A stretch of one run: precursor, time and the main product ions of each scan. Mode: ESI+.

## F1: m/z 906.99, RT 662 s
abundant, >50%: m/z 354.78 357.83 358.55 428.39 429.01 429.78
less abundant, 10-50%: m/z 264.76 269.08 281.13 284.81 325.19 341.04 359.50 445.34 503.10 824.02 850.53
low abundance, <10%: m/z 342.06 345.67 355.67 356.53 386.78 489.00 638.44 889.64

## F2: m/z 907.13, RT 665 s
abundant, >50%: m/z 428.78
less abundant, 10-50%: m/z 342.20 354.85 358.44 429.87
low abundance, <10%: m/z 269.05 280.96 296.12 298.23 325.05 326.10 341.04 343.73 355.91 359.18 372.65 414.90 446.46 460.04 520.73 562.67 737.50 764.81 783.44 907.04

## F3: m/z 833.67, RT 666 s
abundant, >50%: m/z 284.71 298.58 354.95 503.52
less abundant, 10-50%: m/z 248.86 266.74 268.85 269.84 272.01 282.69 299.66 300.40 312.47 341.96 355.92 356.78 358.40 386.25 414.81 428.41 504.38 554.99 726.11 811.74 815.09
low abundance, <10%: m/z 285.42 387.75 596.89

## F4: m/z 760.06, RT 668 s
abundant, >50%: m/z 298.46 299.72
less abundant, 10-50%: m/z 266.90 280.91 282.02 340.87 355.95 358.55 359.48 360.30 415.22 415.83 428.90 429.92 502.73 503.83 504.99
low abundance, <10%: m/z 240.83 252.71 267.91 282.78 283.94 300.65 344.90 345.54 354.93 401.92 446.01

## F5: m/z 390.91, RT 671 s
abundant, >50%: m/z 149.01 166.73 278.66
less abundant, 10-50%: m/z 260.40
low abundance, <10%: m/z 112.56

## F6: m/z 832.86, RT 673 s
abundant, >50%: m/z 298.44 354.90
less abundant, 10-50%: m/z 268.86 281.17 281.88 283.49 284.64 340.95 355.84 358.13 358.75 502.70 503.93
low abundance, <10%: m/z 265.02 266.90 282.63 285.74 299.42 325.11 344.45 345.70 372.42 415.06 428.67 461.53 546.05 781.99

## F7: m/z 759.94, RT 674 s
abundant, >50%: m/z 298.57
less abundant, 10-50%: m/z 282.74 299.61 300.50 415.77 428.98 429.73 502.73 503.74 504.58
low abundance, <10%: m/z 266.72 267.86 281.12 281.95 296.65 297.77 312.89 325.05 341.01 344.57 346.43 354.77 358.38 359.29 360.68 415.11 430.86 671.84

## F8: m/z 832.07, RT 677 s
abundant, >50%: m/z 268.98 354.88
less abundant, 10-50%: m/z 250.88 266.83 284.62 298.55 325.10 358.21 502.85 576.76 632.75 736.31 738.95 787.97
low abundance, <10%: m/z 254.83 282.26 283.26 300.75 342.64 344.37 414.67 418.62 428.22 428.90 488.40 799.84 811.11

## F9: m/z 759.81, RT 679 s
abundant, >50%: m/z 298.09 298.77 299.56 358.64 503.70
less abundant, 10-50%: m/z 266.99 269.06 280.97 282.17 282.99 300.71 312.55 326.06 342.41 356.74 359.57 360.65 414.76 416.05 416.94 428.83 429.84 430.81 502.66 504.87
low abundance, <10%: m/z 283.91 345.51 354.64

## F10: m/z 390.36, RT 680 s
abundant, >50%: m/z 148.92 166.80
less abundant, 10-50%: m/z 131.90 217.96 259.76 278.74 287.45 310.61 327.57 344.87 381.42
low abundance, <10%: m/z 163.15 260.82 304.18 333.20

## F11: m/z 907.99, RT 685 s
abundant, >50%: m/z 354.90 358.45 428.75
less abundant, 10-50%: m/z 266.81 298.55 326.14 355.78 356.70 359.53 360.48 372.48 429.94 430.84 460.55 503.15
low abundance, <10%: m/z 280.92 284.63 325.23 326.90 342.01 343.65 370.95 418.68 448.09 518.71 520.03 890.75 905.79

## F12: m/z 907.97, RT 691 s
abundant, >50%: m/z 358.48 428.79 429.89
less abundant, 10-50%: m/z 299.40 326.00 340.86 354.89 356.07 356.78 359.49 360.45 430.88
low abundance, <10%: m/z 266.96 268.21 280.97 283.63 285.33 286.04 298.69 327.30 342.27 368.96 370.76 414.81 444.34 469.70 503.02 578.95

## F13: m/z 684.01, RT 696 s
abundant, >50%: m/z 428.89
less abundant, 10-50%: m/z 354.90 357.85 358.58
low abundance, <10%: m/z 209.03 240.82 282.66 284.69 298.62 325.05 340.91 342.19 356.48 372.89 386.45 388.44 418.29 444.81 460.41 531.73 595.29 637.87

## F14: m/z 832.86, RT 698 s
abundant, >50%: m/z 298.56 354.88
less abundant, 10-50%: m/z 266.87 268.87 280.75 284.70 299.61 354.26 355.80 358.66 386.74 387.80 414.85 428.82 429.96 502.58
low abundance, <10%: m/z 282.59 323.34 340.93 344.76 368.97 372.46 418.05 489.09 576.98 669.49 718.97 772.59

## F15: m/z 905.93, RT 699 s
abundant, >50%: m/z 428.81
less abundant, 10-50%: m/z 325.10 354.97 358.49
low abundance, <10%: m/z 264.93 268.94 280.91 282.76 307.25 312.51 340.07 340.82 344.63 357.66 372.65 428.14 502.95 657.22 859.81

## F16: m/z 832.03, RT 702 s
abundant, >50%: m/z 354.88
less abundant, 10-50%: m/z 284.80 298.62 502.72
low abundance, <10%: m/z 250.98 264.89 266.96 268.89 280.94 282.94 324.98 341.42 357.77 358.50 372.64 414.83 428.96 576.63

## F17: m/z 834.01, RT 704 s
abundant, >50%: m/z 354.83 355.80
less abundant, 10-50%: m/z 266.78 268.97 282.05 284.64 285.62 298.47 299.55 325.07 356.73 358.50 420.11 428.81 430.11 502.64
low abundance, <10%: m/z 250.68 269.77 283.35 300.63 316.41 342.23 345.52 359.57 360.36 414.88 415.67 577.95

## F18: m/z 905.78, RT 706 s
abundant, >50%: m/z 358.55 428.78
less abundant, 10-50%: m/z 298.53 325.10 340.95 354.89
low abundance, <10%: m/z 280.74 284.73 312.76 340.06 342.23 356.32 357.62 390.43 414.80 428.04 502.90 552.95 784.96 889.08

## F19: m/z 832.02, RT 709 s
abundant, >50%: m/z 298.52 354.87
less abundant, 10-50%: m/z 280.88 284.61 414.82 428.68
low abundance, <10%: m/z 266.97 268.91 282.88 314.40 324.95 342.07 344.48 357.09 358.26 372.55 385.11 432.71 502.88 505.10

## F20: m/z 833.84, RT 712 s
abundant, >50%: m/z 298.65 354.84 355.93
less abundant, 10-50%: m/z 266.65 268.92 280.82 284.67 285.83 299.56 300.32 316.71 342.51 356.77 358.26 359.58 419.43 429.86 430.68 502.54 504.85 719.61 773.81
low abundance, <10%: m/z 269.99 296.70 344.71 414.80 503.73 520.04

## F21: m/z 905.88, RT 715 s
abundant, >50%: m/z 358.43 428.84
less abundant, 10-50%: m/z 298.75 325.25 354.81
low abundance, <10%: m/z 284.75 312.86 340.95 356.56 368.52 372.36 385.88 390.12 413.09 414.88 502.91 815.67 889.28

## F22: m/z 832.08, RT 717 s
abundant, >50%: m/z 284.67 354.84
less abundant, 10-50%: m/z 266.82 268.92 281.11 297.98 298.62 358.50 428.84 502.95
low abundance, <10%: m/z 250.90 280.09 282.76 311.89 329.43 344.37 357.75 370.82 372.60 386.56 414.33 417.02 565.86 702.04 784.52 816.22

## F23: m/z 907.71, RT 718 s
abundant, >50%: m/z 428.80 429.82
less abundant, 10-50%: m/z 285.95 298.07 325.38 354.84 355.94 358.47 359.66
low abundance, <10%: m/z 266.96 280.98 282.91 284.40 298.69 312.79 326.11 340.68 341.52 345.15 357.17 368.83 387.73 400.98 418.83 428.09 430.97 502.64 504.03

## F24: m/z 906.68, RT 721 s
abundant, >50%: m/z 358.40 428.79
less abundant, 10-50%: m/z 325.07 354.86 429.87
low abundance, <10%: m/z 284.52 298.50 326.04 327.10 340.68 341.73 342.44 355.72 359.69 368.87 372.64 414.80 460.16 502.60 590.04 807.01 837.63

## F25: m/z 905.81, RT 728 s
abundant, >50%: m/z 358.35 428.81
less abundant, 10-50%: m/z 325.09 340.70 354.72 372.33
low abundance, <10%: m/z 282.29 284.69 298.46 342.04 344.82 386.43 414.36 459.63 460.26 502.71 576.68 620.75 637.16 816.22 856.90

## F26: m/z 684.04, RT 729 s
abundant, >50%: m/z 358.49 428.83
less abundant, 10-50%: m/z 238.47 298.79
low abundance, <10%: m/z 199.45 224.82 325.04 340.83 344.61 354.64 357.82 372.18 458.10

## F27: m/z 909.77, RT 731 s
abundant, >50%: m/z 325.03 355.72 359.67 428.82 429.99 430.82 431.84
less abundant, 10-50%: m/z 267.85 284.71 296.71 300.03 300.75 327.20 341.20 342.48 343.12 354.73 356.56 357.93 358.66 361.59 370.69 412.89 417.83 432.65 445.56 482.19 503.53

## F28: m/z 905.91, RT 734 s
abundant, >50%: m/z 354.90 428.71
less abundant, 10-50%: m/z 284.64 298.62 358.49 372.47
low abundance, <10%: m/z 267.02 269.04 281.13 312.37 325.16 340.96 344.08 355.65 357.20 380.07 414.83 460.57 501.96 562.33 757.22 776.18 887.35

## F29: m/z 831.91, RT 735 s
abundant, >50%: m/z 298.53 354.76
less abundant, 10-50%: m/z 266.96 268.60 280.88 282.84 284.41 324.82 344.02 344.64 358.45 429.00 502.87 818.25
low abundance, <10%: m/z 265.05 296.59 297.64 342.51 368.76 372.70 415.10 431.95 591.56 769.92

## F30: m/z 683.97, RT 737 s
abundant, >50%: m/z 428.88
less abundant, 10-50%: m/z 340.85 358.62
low abundance, <10%: m/z 220.77 238.36 284.82 298.59 325.11 342.61 354.85 356.63 357.42 370.83 372.39 428.16 491.49 599.01

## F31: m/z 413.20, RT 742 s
abundant, >50%: m/z 300.89 413.11
less abundant, 10-50%: m/z 363.90
low abundance, <10%: m/z 301.58 346.48 358.02 359.14 394.19 395.19 396.24 401.02

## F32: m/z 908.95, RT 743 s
abundant, >50%: m/z 428.74 429.83 430.78
less abundant, 10-50%: m/z 281.99 284.80 299.62 343.38 344.47 354.85 355.80 356.97 358.44 359.59 360.36 373.66 431.78
low abundance, <10%: m/z 286.80 298.56 325.23 325.99 327.03 327.84 337.37 342.32 371.03 387.51 503.56 504.89

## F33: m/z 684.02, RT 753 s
abundant, >50%: m/z 358.39 428.91
less abundant, 10-50%: m/z 268.93 325.21 354.81 357.13 665.89
low abundance, <10%: m/z 267.02 284.69 297.26 340.53 386.64 387.56 446.48 494.29 541.72 542.53 612.66

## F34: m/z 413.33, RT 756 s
abundant, >50%: m/z 413.11
less abundant, 10-50%: m/z 300.93 389.93
low abundance, <10%: m/z 170.58 184.91 188.64 300.02 301.92 322.61 350.47 364.64 366.32 367.60 369.75 377.85 384.36 385.87 398.69

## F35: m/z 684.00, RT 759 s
abundant, >50%: m/z 358.56 428.77
less abundant, 10-50%: m/z 357.90 372.65 575.83
low abundance, <10%: m/z 207.08 266.84 325.03 341.04 342.68 354.86 355.62 356.80 401.16 414.84 427.92 459.93 524.26

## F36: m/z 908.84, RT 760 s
abundant, >50%: m/z 358.34 428.71 430.87
less abundant, 10-50%: m/z 269.11 285.45 299.59 325.97 327.10 342.55 354.87 355.98 356.90 359.37 360.59 370.63 372.10 429.81 793.63
low abundance, <10%: m/z 282.02 296.51 325.24 340.88 344.65 361.91 431.86 503.06 505.32 734.64

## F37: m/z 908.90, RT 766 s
abundant, >50%: m/z 355.90 358.49 428.77 429.73 430.80
less abundant, 10-50%: m/z 296.86 298.35 300.12 327.05 343.38 344.47 354.76 356.86 359.37 360.59 403.83 431.86 651.33
low abundance, <10%: m/z 280.83 281.77 325.04 327.82 345.49 388.42 406.13 505.86 657.86 747.08

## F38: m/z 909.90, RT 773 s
abundant, >50%: m/z 356.50 358.65 359.78 428.82 429.85 430.80 431.98
less abundant, 10-50%: m/z 284.57 298.00 298.75 299.56 300.52 325.07 339.44 340.78 343.71 344.73 355.40 360.77 361.70 387.59 445.28 446.90 461.51 503.84 582.03 877.43 891.19

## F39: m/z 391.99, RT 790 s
abundant, >50%: m/z 149.00 166.80 278.67
less abundant, 10-50%: m/z 260.56
low abundance, <10%: m/z 112.79 149.98 166.15 167.79 259.70 279.59 373.98

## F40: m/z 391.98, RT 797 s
abundant, >50%: m/z 149.00 166.75 278.74
less abundant, 10-50%: m/z 260.48
low abundance, <10%: m/z 112.57 149.93 180.77 259.75

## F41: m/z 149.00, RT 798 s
abundant, >50%: m/z 116.76
less abundant, 10-50%: m/z 72.79 84.79 134.61
low abundance, <10%: m/z 101.88 104.88 105.94 115.57 117.78 129.84

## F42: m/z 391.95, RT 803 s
abundant, >50%: m/z 149.01 166.72 278.80
less abundant, 10-50%: m/z 260.38 278.04
low abundance, <10%: m/z 112.47 163.12 279.83

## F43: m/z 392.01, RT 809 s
abundant, >50%: m/z 149.03 278.74
less abundant, 10-50%: m/z 166.75 260.51
low abundance, <10%: m/z 112.59 165.93 259.65 279.73

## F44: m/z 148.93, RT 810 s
abundant, >50%: m/z 116.50
less abundant, 10-50%: m/z 112.76 129.73 133.65 134.46
low abundance, <10%: m/z 84.90 120.88 148.62

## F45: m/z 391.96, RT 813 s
abundant, >50%: m/z 149.01 278.69
less abundant, 10-50%: m/z 166.73 260.43
low abundance, <10%: m/z 112.56 180.70

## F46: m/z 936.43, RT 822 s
abundant, >50%: m/z 589.32 645.31 865.67
less abundant, 10-50%: m/z 314.93 333.18 338.99 369.27 499.38 507.37 534.58 553.14 579.17 591.42 607.34 627.24 663.39 772.88 773.61 791.37 805.46 807.28 835.30 874.03 883.44 914.59 916.93 919.12 936.36

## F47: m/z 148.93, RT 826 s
abundant, >50%: m/z 116.67
less abundant, 10-50%: m/z 115.66 134.44
low abundance, <10%: m/z 84.71 129.24 130.03

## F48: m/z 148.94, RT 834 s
abundant, >50%: m/z 116.66
less abundant, 10-50%: m/z 101.92 134.36
low abundance, <10%: m/z 72.59 121.11 129.85 148.57

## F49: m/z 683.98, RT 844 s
abundant, >50%: m/z 358.42 428.77
less abundant, 10-50%: m/z 354.80 357.35 372.61 666.23
low abundance, <10%: m/z 259.38 284.51 298.50 324.73 340.71 344.50 356.41 371.91 427.98 446.10 458.10 459.78 460.70 526.12 640.52 652.04 653.92

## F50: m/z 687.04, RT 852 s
abundant, >50%: m/z 428.69 430.83
less abundant, 10-50%: m/z 284.59 299.44 341.84 356.95 358.14 358.75 359.57 360.48 429.82 431.81 534.41
low abundance, <10%: m/z 267.06 295.91 344.96 355.19 355.86 372.66 374.62 416.72 419.95 574.00 598.60 621.52 644.04 648.38 653.00

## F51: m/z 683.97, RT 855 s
abundant, >50%: m/z 358.44 428.83
less abundant, 10-50%: m/z 340.24 372.39 460.37
low abundance, <10%: m/z 223.07 224.45 238.70 265.14 268.70 298.78 325.05 340.98 354.68 356.58 386.40 388.73 417.91 449.97 458.36 465.23 575.07 584.17 589.63 603.07 636.81 654.03

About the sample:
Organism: Pseudomonas aeruginosa
Acquired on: LCQ Advantage
Treatment: untreated
Strain: PA14
Dataset: Biofilm inhibitor taurolithocholic acid alters colony morphology, specialized metabolism, and virulence of Pseudomonas aeruginosa
